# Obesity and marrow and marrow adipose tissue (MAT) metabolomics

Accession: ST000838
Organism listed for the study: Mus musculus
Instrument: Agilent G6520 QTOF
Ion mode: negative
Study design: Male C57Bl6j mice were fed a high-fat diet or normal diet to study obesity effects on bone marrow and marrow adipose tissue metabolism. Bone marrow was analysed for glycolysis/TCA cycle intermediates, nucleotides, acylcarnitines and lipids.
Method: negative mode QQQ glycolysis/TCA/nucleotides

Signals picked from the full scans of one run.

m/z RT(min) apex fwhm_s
497.046 7.37 1.5e3 12
208.074 7.37 1.5e3 8
389.121 7.37 1.3e3 47
250.043 7.37 1.2e3 41
304.065 7.37 1.1e3 65
263.058 7.39 1.2e3 55
487.283 7.39 9.6e2 78
284.269 7.41 1.5e3 245
311.908 7.41 9.1e2 23
270.903 7.41 7.9e2 14
128.035 7.42 2.5e3 17
331.100 7.42 1.4e3 22
290.067 7.44 8.0e2 12
444.975 7.46 8.2e2 18
245.044 7.47 9.3e2 26
253.017 7.47 9.0e2 14
119.025 7.51 9.7e2 11
280.985 7.51 9.0e2 41
193.054 7.55 1.4e3 29
208.072 7.57 1.4e3 111
253.217 7.57 8.8e2 9
275.105 7.57 7.8e2 36
276.051 7.59 1.7e3 36
316.065 7.62 1.9e3 126
119.022 7.62 1.1e3 18
318.069 7.62 9.1e2 33
256.238 7.64 1.9e3 262
389.127 7.64 1.0e3 6
209.067 7.65 1.0e3 16
212.931 7.65 8.6e2 32
327.019 7.67 2.3e3 57
137.035 7.67 1.0e3 15
250.981 7.69 1.3e3 81
291.099 7.69 7.7e2 23
318.064 7.72 8.8e2 18
155.866 7.72 8.6e2 38
402.998 7.74 1.0e3 88
253.013 7.74 1.0e3 11
331.096 7.74 9.8e2 9
297.030 7.74 8.2e2 17
314.908 7.74 7.8e2 27
285.103 7.75 1.6e3 82
230.985 7.75 1.4e3 13
326.024 7.75 1.2e3 81
341.033 7.79 1.4e3 25
366.889 7.80 1.1e3 41
241.218 7.82 1.1e3 126
588.958 7.82 7.8e2 16
270.899 7.87 8.4e2 23
275.106 7.89 8.6e2 18
263.062 7.89 7.8e2 13
180.996 7.90 1.1e3 18
119.026 7.90 1.0e3 6
257.930 7.90 8.5e2 27
250.984 7.92 9.4e2 4
253.221 7.92 8.1e2 10
232.997 7.95 2.0e3 29
223.047 7.95 1.2e3 18
173.959 7.97 8.8e2 47
280.984 7.97 8.8e2 20
250.038 7.99 8.8e2 31
250.981 8.04 9.7e2 9
290.905 8.07 8.7e2 17
380.980 8.09 1.0e3 5
164.029 8.09 9.4e2 24
145.015 8.10 2.4e3 27
311.168 8.10 8.3e2 10
119.032 8.12 1.6e3 16
335.048 8.12 8.9e2 5
198.960 8.12 8.2e2 13
267.005 8.15 1.3e3 21
220.985 8.15 1.1e3 26
180.993 8.18 1.2e3 10
195.077 8.18 9.8e2 13
250.980 8.20 9.1e2 5
253.221 8.20 8.7e2 11
233.043 8.22 1.3e3 24
330.975 8.22 1.0e3 12
344.978 8.23 1.5e3 26
119.029 8.25 1.4e3 8
171.139 8.25 1.2e3 76
253.218 8.25 1.0e3 51
240.880 8.28 1.1e3 29
297.031 8.28 9.2e2 40
430.976 8.32 9.9e2 13
263.058 8.32 8.0e2 46
233.043 8.33 1.4e3 4
311.172 8.33 8.6e2 44
538.961 8.35 1.1e3 9
180.927 8.40 8.3e2 18
326.761 8.40 8.0e2 29
285.102 8.43 1.3e3 82
380.979 8.43 1.2e3 56
280.985 8.45 9.3e2 42
250.982 8.45 8.3e2 9
246.900 8.47 1.0e3 8
134.972 8.48 8.1e2 26
260.848 8.50 9.3e2 14
242.878 8.52 9.1e2 26
341.031 8.52 8.1e2 9
